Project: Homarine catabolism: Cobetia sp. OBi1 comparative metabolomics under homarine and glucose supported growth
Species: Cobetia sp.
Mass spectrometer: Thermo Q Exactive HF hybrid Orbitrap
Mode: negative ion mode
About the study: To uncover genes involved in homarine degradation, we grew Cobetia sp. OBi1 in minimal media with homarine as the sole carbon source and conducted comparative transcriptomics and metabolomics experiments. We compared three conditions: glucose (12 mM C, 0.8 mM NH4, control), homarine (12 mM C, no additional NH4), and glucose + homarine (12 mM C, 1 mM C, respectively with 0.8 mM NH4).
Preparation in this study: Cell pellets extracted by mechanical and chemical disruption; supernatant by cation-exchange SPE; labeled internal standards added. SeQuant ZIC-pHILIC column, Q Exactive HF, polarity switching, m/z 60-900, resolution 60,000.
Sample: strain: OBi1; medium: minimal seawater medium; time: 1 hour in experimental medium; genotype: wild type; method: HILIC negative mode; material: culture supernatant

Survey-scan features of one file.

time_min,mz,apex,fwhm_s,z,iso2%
3.14,91.029,2.8e6,4,-,-
3.14,82.040,2.8e6,4,-,-
3.14,65.013,2.4e6,4,-,-
3.14,92.024,1.9e6,4,-,-
3.14,132.056,1.8e6,4,-,-
3.14,145.051,1.8e6,4,-,-
3.14,120.056,1.2e6,4,-,-
3.14,105.045,1.2e6,4,-,-
3.14,133.051,1.0e6,4,-,-
3.14,136.051,1.0e6,4,-,-
3.14,121.051,9.9e5,4,-,-
3.14,130.040,9.8e5,4,-,-
3.14,148.051,9.7e5,6,-,-
3.14,68.013,9.7e5,4,-,-
3.14,80.964,9.6e5,18,-,-
3.14,111.055,9.6e5,6,-,-
3.14,81.045,9.4e5,4,-,-
3.14,123.055,9.2e5,4,-,-
3.14,118.040,9.1e5,6,-,-
3.14,163.062,9.0e5,4,-,-
3.14,110.035,8.9e5,5,-,-
3.14,186.078,8.0e5,6,-,-
3.14,150.067,8.0e5,4,-,-
3.14,157.051,7.8e5,6,-,-
3.14,147.067,7.2e5,6,-,-
3.14,82.029,7.2e5,5,-,-
3.14,159.067,7.0e5,6,-,-
3.14,95.024,7.0e5,4,-,-
3.14,122.035,6.6e5,7,-,-
3.14,171.067,6.4e5,6,-,-
3.14,124.051,5.9e5,6,-,-
3.14,134.035,5.5e5,4,-,-
3.20,62.996,7.6e6,247,-,-
3.22,61.987,4.1e6,8,-,-
3.40,91.029,5.8e5,7,-,-
3.45,96.976,7.4e5,29,-,-
3.52,95.979,1.0e6,76,-,-
3.59,106.040,5.8e6,6,1,-
3.59,107.035,1.4e6,6,-,-
3.59,132.056,6.9e5,6,-,-
3.62,82.040,6.5e5,6,-,-
3.79,115.026,2.6e6,16,-,-
3.79,114.019,1.5e6,19,-,-
3.82,82.040,7.9e5,8,-,-
3.83,95.979,9.6e5,38,-,-
3.83,214.081,6.0e5,39,-,-
3.85,248.974,1.4e7,840,-,-
3.85,76.969,2.0e6,51,-,-
3.86,106.040,8.2e6,6,-,-
3.86,107.035,1.7e6,8,-,-
3.86,132.056,6.7e5,11,-,-
3.88,179.087,2.3e6,24,-,-
3.89,135.944,5.6e6,64,1,-
3.94,106.040,1.3e7,3,-,-
3.94,83.024,2.6e6,4,-,-
3.94,109.040,1.4e6,4,-,-
3.94,91.029,1.3e6,5,-,-
3.94,82.040,1.2e6,4,-,-
4.04,106.040,1.3e7,5,-,-
4.04,107.035,1.5e6,4,-,-
4.04,82.040,1.0e6,6,-,-
4.04,109.040,8.6e5,6,-,-
4.11,135.944,5.2e6,5,-,-
4.11,61.861,5.7e5,7,-,-
4.18,106.040,6.2e6,4,-,-
4.18,83.024,1.3e6,4,-,-
4.20,135.944,4.8e6,14,-,-
4.23,61.861,7.8e5,8,-,-
4.29,106.040,1.0e7,4,-,-
4.29,107.035,2.1e6,7,-,-
4.35,61.978,1.5e6,25,-,-
4.36,106.040,4.5e6,4,-,-
4.36,83.024,9.2e5,3,-,-
4.41,62.991,1.5e6,38,-,-
4.45,161.913,7.1e5,51,-,-
4.47,62.984,4.5e6,35,-,-
4.47,62.113,9.4e5,13,-,-
4.47,61.861,9.0e5,15,-,-
4.50,61.987,1.1e9,36,-,-
4.50,63.991,9.9e6,36,-,-
4.51,146.965,1.7e6,46,-,-
4.51,124.983,5.9e5,40,-,-
4.53,61.996,1.5e6,23,-,-
4.54,61.961,6.8e5,5,-,-
4.56,180.094,5.6e5,14,-,-
4.58,106.040,6.0e6,4,1,-
4.58,179.087,3.1e6,13,1,-
4.59,83.024,1.1e6,5,-,-
4.67,200.002,2.4e6,14,1,-
4.68,191.009,1.1e6,17,-,-
4.71,89.023,3.0e6,12,-,-
4.77,83.024,9.5e5,25,-,-
4.80,109.040,6.2e5,7,-,-
4.82,106.040,4.1e6,6,-,-
4.82,107.035,7.6e5,7,-,-
4.87,172.991,1.1e6,13,1,-
4.87,80.964,8.8e5,34,-,-
4.87,235.954,5.5e5,28,-,-
5.00,106.040,4.1e6,13,-,-
5.19,95.979,1.0e6,27,-,-
